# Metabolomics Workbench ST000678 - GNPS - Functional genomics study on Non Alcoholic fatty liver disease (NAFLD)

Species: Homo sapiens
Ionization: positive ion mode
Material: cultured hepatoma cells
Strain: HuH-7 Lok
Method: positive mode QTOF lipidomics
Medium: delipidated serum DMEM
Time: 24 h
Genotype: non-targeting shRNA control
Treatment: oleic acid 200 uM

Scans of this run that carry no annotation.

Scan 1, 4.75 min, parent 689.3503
+++ over 40%: 689.3482 | ++ 10 to 40%: 69.0460 | + up to 10%: 184.0746, 185.0789, 621.3076, 628.3341, 629.3163, 629.3358

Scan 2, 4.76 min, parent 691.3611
+++ over 40%: 691.3615 | ++ 10 to 40%: 71.0624, 413.2668 | + up to 10%: 69.0441, 184.0735, 301.1414, 621.3134, 689.1682

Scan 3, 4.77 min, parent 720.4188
+++ over 40%: 720.4130 | + up to 10%: 99.0902, 100.1124, 184.0722, 185.0758, 301.1512, 441.2986, 442.2953, 621.3040, 702.5685, 718.2720

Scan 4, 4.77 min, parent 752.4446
+++ over 40%: 132.1381, 752.4423 | ++ 10 to 40%: 184.0720 | + up to 10%: 86.0964, 132.1143, 185.0745, 186.0778, 478.3432, 569.4835, 621.3161, 693.4427, 734.5349, 750.1725

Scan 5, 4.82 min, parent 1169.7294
+++ over 40%: 1169.7189 | ++ 10 to 40%: 536.5034, 698.5576, 716.5677, 860.6124, 1151.7091 | + up to 10%: 264.2681, 274.0924, 292.1024, 454.1551, 506.4951, 518.4938, 554.5157, 878.6198

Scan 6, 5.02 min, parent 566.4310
+++ over 40%: 566.4359 | ++ 10 to 40%: 59.0628, 493.2608, 548.4996, 549.3076, 549.4829 | + up to 10%: 175.0773, 229.8148, 510.1902, 549.3456

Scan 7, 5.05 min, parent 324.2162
+++ over 40%: 149.0214, 279.1582, 324.2160 | ++ 10 to 40%: 205.0862 | + up to 10%: 55.0587, 156.1311, 180.1098, 181.0618, 289.1623, 307.1438, 307.1787, 307.2056, 307.2464

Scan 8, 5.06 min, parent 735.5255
+++ over 40%: 677.5492, 735.5300 | ++ 10 to 40%: 184.0723, 676.5417, 697.5364 | + up to 10%: 185.0744, 514.4429, 514.4605, 594.5084, 638.4598, 697.5002, 705.5092

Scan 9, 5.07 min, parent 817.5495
+++ over 40%: 817.5463 | ++ 10 to 40%: 219.1728, 688.3920, 744.4565, 800.5266 | + up to 10%: 163.1111, 364.1862, 470.2313, 503.2968, 526.2926, 576.2751, 632.3327, 713.4974, 757.5254

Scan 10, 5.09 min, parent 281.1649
+++ over 40%: 149.0226, 150.0249, 151.0276 | ++ 10 to 40%: 207.0915, 281.1685 | + up to 10%: 121.0279, 122.0319, 123.0335, 205.0885, 206.0901, 239.1443

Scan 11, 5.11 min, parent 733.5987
+++ over 40%: 675.5432 | ++ 10 to 40%: 184.0722, 733.5934

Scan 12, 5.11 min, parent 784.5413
+++ over 40%: 726.5085 | ++ 10 to 40%: 184.0704, 643.5298, 702.4967, 724.4967 | + up to 10%: 311.2496, 599.4935, 625.5221, 643.5591, 684.5775, 698.5350, 699.5389, 725.4941, 766.5570

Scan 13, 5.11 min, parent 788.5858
+++ over 40%: 788.5807 | ++ 10 to 40%: 311.2563, 335.2592, 339.2905, 363.2911, 771.5209 | + up to 10%: 184.0732, 309.2428, 337.2700, 365.3097, 729.5284, 730.5161, 730.5419, 753.5094

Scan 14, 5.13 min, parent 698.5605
+++ over 40%: 515.4635, 639.4551 | ++ 10 to 40%: 514.4619, 638.4530

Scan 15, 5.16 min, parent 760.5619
+++ over 40%: 702.5043, 760.5568 | ++ 10 to 40%: 184.0723 | + up to 10%: 601.5204, 619.5252, 700.4890, 742.5392

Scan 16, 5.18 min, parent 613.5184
+++ over 40%: 613.5137 | ++ 10 to 40%: 59.0625, 335.1258 | + up to 10%: 281.0472, 282.0397, 301.1513, 335.1453, 335.2165, 356.0608, 413.2633, 553.2219, 578.5053, 578.5211, 596.4619

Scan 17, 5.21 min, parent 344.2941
+++ over 40%: 327.0786, 344.2950 | ++ 10 to 40%: 251.0007, 327.0077, 327.2122 | + up to 10%: 98.9839, 133.0925, 152.0595, 215.0235, 303.1493, 314.2490, 327.2857, 328.2663, 329.2843

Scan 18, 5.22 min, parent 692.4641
+++ over 40%: 414.2701, 692.4705 | ++ 10 to 40%: 301.1484, 385.2735, 413.2679 | + up to 10%: 184.0723, 186.0783, 302.1487, 308.1992, 508.3073, 551.4413, 551.4816, 577.5356, 674.4591

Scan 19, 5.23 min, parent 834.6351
+++ over 40%: 776.5811 | ++ 10 to 40%: 834.6396 | + up to 10%: 184.0739, 492.4802, 522.3658, 771.5262, 775.5486, 816.5706

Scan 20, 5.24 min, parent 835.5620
+++ over 40%: 777.5859, 835.5631 | ++ 10 to 40%: 364.1895 | + up to 10%: 184.0769, 219.1749, 493.5027, 526.3008, 582.3658, 650.5269, 776.5728, 777.6479, 791.4998, 800.5252, 817.6115

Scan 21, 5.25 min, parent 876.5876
+++ over 40%: 599.5036, 876.5818 | ++ 10 to 40%: 577.5185, 859.5359 | + up to 10%: 311.2594, 339.2883, 385.2656, 576.4948, 603.5435, 818.6155, 818.6725, 858.5874

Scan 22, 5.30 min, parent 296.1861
+++ over 40%: 149.0224 | ++ 10 to 40%: 205.0855, 279.1587 | + up to 10%: 121.0274

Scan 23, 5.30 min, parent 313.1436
+++ over 40%: 91.0537, 149.0217, 205.0843 | ++ 10 to 40%: 296.2114, 313.1453 | + up to 10%: 84.0776, 121.0939, 239.0605, 239.0724, 259.1710, 267.2630, 271.9310, 295.1859, 295.2090

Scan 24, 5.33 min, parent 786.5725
+++ over 40%: 728.5228, 786.5727 | ++ 10 to 40%: 184.0721, 645.5477

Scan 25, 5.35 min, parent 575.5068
+++ over 40%: 575.5003 | ++ 10 to 40%: 279.1539, 280.1657 | + up to 10%: 81.0722, 149.0227, 150.0253, 205.0792, 206.0918, 265.2404, 285.2391, 296.1956, 312.2633, 314.2797, 522.4656

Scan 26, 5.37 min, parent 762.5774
+++ over 40%: 704.5240 | ++ 10 to 40%: 184.0728, 762.5746 | + up to 10%: 621.5427

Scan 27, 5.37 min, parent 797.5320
+++ over 40%: 797.5412 | ++ 10 to 40%: 339.2875, 361.2712 | + up to 10%: 184.0773, 337.2786, 363.2855, 458.2405, 612.5087, 614.5270, 614.5588, 699.5281, 699.5502, 761.5122, 779.5245

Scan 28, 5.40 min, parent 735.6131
+++ over 40%: 550.4919, 677.5574 | ++ 10 to 40%: 184.0726 | + up to 10%: 339.2874, 340.2938, 549.4852, 576.5069

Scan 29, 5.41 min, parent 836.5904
+++ over 40%: 651.5279, 778.5359 | ++ 10 to 40%: 494.4934, 512.5020, 650.5258 | + up to 10%: 184.0711, 576.5021, 649.5148

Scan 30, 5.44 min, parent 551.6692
+++ over 40%: 551.6702 | ++ 10 to 40%: 59.0622, 301.1461, 534.3963 | + up to 10%: 71.0633, 193.0915, 280.1544, 356.2713, 373.1931, 469.3254, 491.2557, 533.3984, 534.4387, 534.4828

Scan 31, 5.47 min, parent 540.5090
+++ over 40%: 523.4027, 540.5106 | ++ 10 to 40%: 59.0632, 191.1224, 253.1104, 522.5052, 523.3784, 523.4396, 523.4622 | + up to 10%: 149.0961, 165.0873, 223.0594

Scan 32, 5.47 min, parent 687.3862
+++ over 40%: 546.4596 | ++ 10 to 40%: 391.2827, 392.2916 | + up to 10%: 149.0234, 167.0315, 184.0760, 279.1555, 280.1655, 391.2970, 408.3177, 432.0775, 545.4611, 605.4932, 628.4342

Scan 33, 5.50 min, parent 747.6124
+++ over 40%: 689.5564 | ++ 10 to 40%: 184.0729, 575.5038, 747.6053

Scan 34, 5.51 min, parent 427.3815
+++ over 40%: 185.1180, 427.3847 | ++ 10 to 40%: 409.3836 | + up to 10%: 105.0330, 121.1003, 139.1105, 297.2526, 315.2595, 410.4052

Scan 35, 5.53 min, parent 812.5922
+++ over 40%: 627.5264, 754.5383 | ++ 10 to 40%: 184.0727, 626.5212 | + up to 10%: 339.2852, 340.2947, 341.2943, 625.5228, 752.5269

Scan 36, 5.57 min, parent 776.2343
+++ over 40%: 776.2303 | ++ 10 to 40%: 281.0497, 355.0710, 371.1003, 429.0896, 445.1188, 718.5416, 741.1911 | + up to 10%: 223.0643, 297.0845, 341.0182, 503.1092, 593.4570, 730.5419

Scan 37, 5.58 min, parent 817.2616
+++ over 40%: 219.1736, 339.2881, 340.2931, 363.2890, 364.2925, 730.5345, 744.4559, 800.5493 | ++ 10 to 40%: 184.0729, 308.1295, 628.5584, 688.3917, 782.5245, 817.2515

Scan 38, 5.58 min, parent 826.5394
+++ over 40%: 826.5427 | ++ 10 to 40%: 643.4722, 767.4633 | + up to 10%: 184.0736, 621.4890, 627.5015, 768.5635, 792.5501, 808.5591, 808.5962

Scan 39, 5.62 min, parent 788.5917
+++ over 40%: 730.5400 | ++ 10 to 40%: 184.0731, 788.5938

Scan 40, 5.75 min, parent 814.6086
+++ over 40%: 756.5573 | ++ 10 to 40%: 184.0727, 814.6081

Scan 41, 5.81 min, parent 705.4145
+++ over 40%: 184.0730, 185.0761 | ++ 10 to 40%: 186.0775 | + up to 10%: 124.9995, 687.5724, 703.3347

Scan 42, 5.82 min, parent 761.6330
+++ over 40%: 703.5745 | ++ 10 to 40%: 184.0723, 761.6228 | + up to 10%: 576.5055

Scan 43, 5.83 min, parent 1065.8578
+++ over 40%: 703.5704, 725.5632 | ++ 10 to 40%: 184.0766, 704.5837, 725.5369, 1065.8719 | + up to 10%: 542.4940, 666.5002, 706.5380, 723.0493

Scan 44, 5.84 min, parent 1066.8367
+++ over 40%: 703.5764, 704.5541, 704.5847, 725.5486, 726.5612, 1066.8457 | ++ 10 to 40%: 184.0751, 666.4926, 667.4739, 705.5895, 706.5246, 706.5538, 727.5562 | + up to 10%: 703.5272

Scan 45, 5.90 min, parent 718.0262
+++ over 40%: 184.0731 | ++ 10 to 40%: 706.5414, 707.5424 | + up to 10%: 124.9999, 264.2697, 519.4935, 537.5098, 545.4540, 669.4371, 670.4533, 699.5579, 699.5836, 700.5580, 718.0269

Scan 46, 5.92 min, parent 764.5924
+++ over 40%: 706.5389 | ++ 10 to 40%: 184.0724, 623.5024 | + up to 10%: 579.5256

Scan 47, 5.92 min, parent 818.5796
+++ over 40%: 818.5714 | ++ 10 to 40%: 184.0729, 339.2887, 365.3043 | + up to 10%: 629.5438, 760.5714, 783.5519, 801.5645

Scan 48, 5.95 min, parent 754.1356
+++ over 40%: 571.4712, 695.4619 | ++ 10 to 40%: 146.9819, 549.4840 | + up to 10%: 184.0730, 570.5283, 752.1234

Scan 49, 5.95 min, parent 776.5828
+++ over 40%: 776.5779 | ++ 10 to 40%: 184.0736, 635.5037, 718.5398 | + up to 10%: 339.2892, 340.2999, 577.5303, 591.5330, 732.5597

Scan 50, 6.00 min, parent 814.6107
+++ over 40%: 756.5546 | ++ 10 to 40%: 184.0725 | + up to 10%: 629.5419, 673.5193

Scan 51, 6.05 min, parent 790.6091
+++ over 40%: 732.5550 | ++ 10 to 40%: 184.0728, 790.6061 | + up to 10%: 605.5410

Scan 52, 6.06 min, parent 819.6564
+++ over 40%: 732.5488 | ++ 10 to 40%: 184.0733 | + up to 10%: 339.2893, 340.2920, 366.3048, 761.5859, 819.6481

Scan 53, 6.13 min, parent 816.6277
+++ over 40%: 758.5695 | ++ 10 to 40%: 184.0731, 816.6196 | + up to 10%: 733.5563

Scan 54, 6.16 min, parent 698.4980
+++ over 40%: 681.4819, 698.4992 | ++ 10 to 40%: 119.0843 | + up to 10%: 129.0574, 337.2637, 413.3216, 547.4053, 561.3652, 561.3919, 663.4521, 681.5210

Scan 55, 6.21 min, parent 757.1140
+++ over 40%: 184.0722 | ++ 10 to 40%: 732.5536, 733.5507, 754.5338, 755.5240, 755.5472 | + up to 10%: 185.0744, 571.4745, 575.5226, 695.4780, 721.4602, 721.5645, 722.4936, 733.5870

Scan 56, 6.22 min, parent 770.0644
+++ over 40%: 184.0727, 758.5670, 759.5715 | ++ 10 to 40%: 597.4849, 721.4760, 770.0572 | + up to 10%: 146.9816, 185.0781, 575.5051, 598.4919, 722.4849, 764.5260

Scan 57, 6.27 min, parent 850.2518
+++ over 40%: 665.5511, 850.2507 | ++ 10 to 40%: 281.0518, 341.0180, 355.0707, 371.1027, 429.0875, 445.1195, 815.2130 | + up to 10%: 223.0639, 266.9989, 503.1174, 577.1304, 651.5397

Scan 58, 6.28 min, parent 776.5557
+++ over 40%: 591.5353, 776.5455 | ++ 10 to 40%: 635.5067 | + up to 10%: 184.0727, 746.5552, 746.5788, 768.5538

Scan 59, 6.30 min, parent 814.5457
+++ over 40%: 629.5519, 814.5536 | ++ 10 to 40%: 673.5213 | + up to 10%: 385.2747

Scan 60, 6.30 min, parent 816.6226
+++ over 40%: 758.5703 | ++ 10 to 40%: 184.0733, 631.5605 | + up to 10%: 629.5554, 630.5565, 675.5284

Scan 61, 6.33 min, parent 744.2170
+++ over 40%: 184.0715, 575.4975, 601.5128, 603.5142 | ++ 10 to 40%: 602.5105 | + up to 10%: 124.9977, 185.0776, 311.2503, 314.2729, 315.2804, 549.4864, 599.5081, 600.4939, 600.5239

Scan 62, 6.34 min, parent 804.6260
+++ over 40%: 746.5692 | ++ 10 to 40%: 184.0724, 649.5185

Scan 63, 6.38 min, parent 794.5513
+++ over 40%: 611.5010, 625.5216, 653.5364, 735.4916 | ++ 10 to 40%: 339.2915, 649.5143, 651.5285, 652.5325, 736.5746 | + up to 10%: 170.0605, 184.0713, 589.5266, 650.5245, 792.0312

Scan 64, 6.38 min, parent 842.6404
+++ over 40%: 784.5870 | ++ 10 to 40%: 184.0728, 842.6363

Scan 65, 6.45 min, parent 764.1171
+++ over 40%: 579.5333 | ++ 10 to 40%: 601.5259, 623.5062, 756.5485 | + up to 10%: 184.0752, 185.0768, 186.0753, 578.5243, 601.4958, 623.4740, 623.4845, 625.5234, 734.5711

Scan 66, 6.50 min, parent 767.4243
+++ over 40%: 626.5220 | ++ 10 to 40%: 625.5203 | + up to 10%: 339.2894, 340.2929

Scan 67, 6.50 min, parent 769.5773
+++ over 40%: 580.5385, 628.5286 | ++ 10 to 40%: 579.5346, 626.5233, 627.5276 | + up to 10%: 340.2940, 341.2963, 752.5510

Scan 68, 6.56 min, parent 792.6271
+++ over 40%: 651.5361 | ++ 10 to 40%: 607.5594 | + up to 10%: 184.0731, 365.3059, 605.5527, 606.5571, 734.5760

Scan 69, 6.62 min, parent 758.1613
+++ over 40%: 184.0729 | + up to 10%: 589.4996, 589.5361, 615.5396, 616.5576, 617.5458

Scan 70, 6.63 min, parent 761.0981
+++ over 40%: 184.0726 | ++ 10 to 40%: 185.0750 | + up to 10%: 86.0975, 124.9996, 496.3393, 758.1579, 759.1617

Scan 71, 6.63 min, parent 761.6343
+++ over 40%: 184.0725, 185.0749 | ++ 10 to 40%: 124.9999, 759.1610 | + up to 10%: 86.0972, 184.8565, 184.9615, 496.3414, 497.3429, 505.3483, 523.3604, 578.5233

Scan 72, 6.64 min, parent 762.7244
+++ over 40%: 184.0729, 185.0757 | ++ 10 to 40%: 186.0776, 760.1577 | + up to 10%: 86.0974, 125.0000

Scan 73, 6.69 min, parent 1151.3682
+++ over 40%: 810.5997 | ++ 10 to 40%: 184.0797, 760.5789, 782.5576, 786.6247, 787.6162 | + up to 10%: 522.3707, 734.6236, 760.6147, 786.5684

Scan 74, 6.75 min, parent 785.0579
+++ over 40%: 184.0727 | + up to 10%: 125.0023, 185.0769, 599.4960, 760.5812, 760.6194, 761.5821, 774.6145, 782.5735, 782.6263, 783.5471

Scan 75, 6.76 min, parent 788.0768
+++ over 40%: 184.0724 | ++ 10 to 40%: 185.0755 | + up to 10%: 86.0975, 124.9995, 186.0770, 785.0888

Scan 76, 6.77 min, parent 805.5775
+++ over 40%: 805.5739 | ++ 10 to 40%: 504.3422, 577.5228, 620.5681 | + up to 10%: 523.3223, 603.5274, 619.5764, 664.4445, 664.5456, 666.2810, 718.5309, 765.4871, 786.6154, 788.6045

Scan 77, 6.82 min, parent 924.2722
+++ over 40%: 924.2747 | ++ 10 to 40%: 355.0720, 371.1018, 429.0897, 445.1205 | + up to 10%: 223.0647, 266.9973, 281.0529, 297.0861, 341.0185, 415.0329, 503.1082, 519.1411, 889.2325

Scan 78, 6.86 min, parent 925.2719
+++ over 40%: 925.2653 | ++ 10 to 40%: 355.0720, 371.1087, 890.2389 | + up to 10%: 297.0787, 342.0192, 356.0570, 356.0705, 372.1043, 429.0913, 430.0914, 445.1274, 446.1216, 503.1033

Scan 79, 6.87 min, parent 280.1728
+++ over 40%: 149.0229, 150.0264 | ++ 10 to 40%: 206.0899 | + up to 10%: 121.0272, 122.0331, 205.0880

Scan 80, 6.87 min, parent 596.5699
+++ over 40%: 596.5739 | ++ 10 to 40%: 520.5184 | + up to 10%: 59.0616, 59.0664, 59.0746, 151.0386, 225.1161, 264.2614, 507.5147, 579.4700, 579.5141

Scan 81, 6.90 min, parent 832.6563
+++ over 40%: 774.6029 | ++ 10 to 40%: 184.0728, 832.6542 | + up to 10%: 604.5389, 745.5576

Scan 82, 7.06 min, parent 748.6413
+++ over 40%: 313.2742, 551.5033 | ++ 10 to 40%: 184.0723, 569.5139, 607.5440 | + up to 10%: 185.0761, 285.2412, 605.5474, 731.5729

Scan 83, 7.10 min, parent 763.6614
+++ over 40%: 184.0723, 185.0751 | ++ 10 to 40%: 761.1741 | + up to 10%: 86.0975, 124.9996

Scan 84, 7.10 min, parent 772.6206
+++ over 40%: 631.5566 | ++ 10 to 40%: 184.0725, 629.5480, 630.5558

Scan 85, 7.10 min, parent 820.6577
+++ over 40%: 679.5670, 762.6014 | ++ 10 to 40%: 184.0728 | + up to 10%: 393.3340

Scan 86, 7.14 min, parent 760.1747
+++ over 40%: 184.0726, 619.5557 | ++ 10 to 40%: 618.5551 | + up to 10%: 124.9995, 185.0764, 617.5494

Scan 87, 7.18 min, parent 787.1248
+++ over 40%: 184.0728 | ++ 10 to 40%: 185.0765 | + up to 10%: 124.9977, 785.5826

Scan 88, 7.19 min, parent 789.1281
+++ over 40%: 184.0733 | ++ 10 to 40%: 185.0757 | + up to 10%: 86.0980, 125.0003, 524.3712, 786.0999, 787.1036

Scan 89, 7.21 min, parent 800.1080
+++ over 40%: 788.6139, 789.6135 | ++ 10 to 40%: 184.0726, 339.2895, 603.5353, 751.5283, 800.1111 | + up to 10%: 504.3474, 621.5407, 627.5446, 628.5378, 658.5819, 752.5355, 790.6250

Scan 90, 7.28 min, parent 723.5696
+++ over 40%: 582.5448, 723.5635 | ++ 10 to 40%: 580.5389, 581.5422

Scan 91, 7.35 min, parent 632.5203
+++ over 40%: 309.2416, 363.2900, 597.4890 | ++ 10 to 40%: 311.2525, 615.4934 | + up to 10%: 271.2326, 271.2462, 283.2225, 285.2445, 287.2450, 289.2537, 313.2723, 361.2763, 365.3019
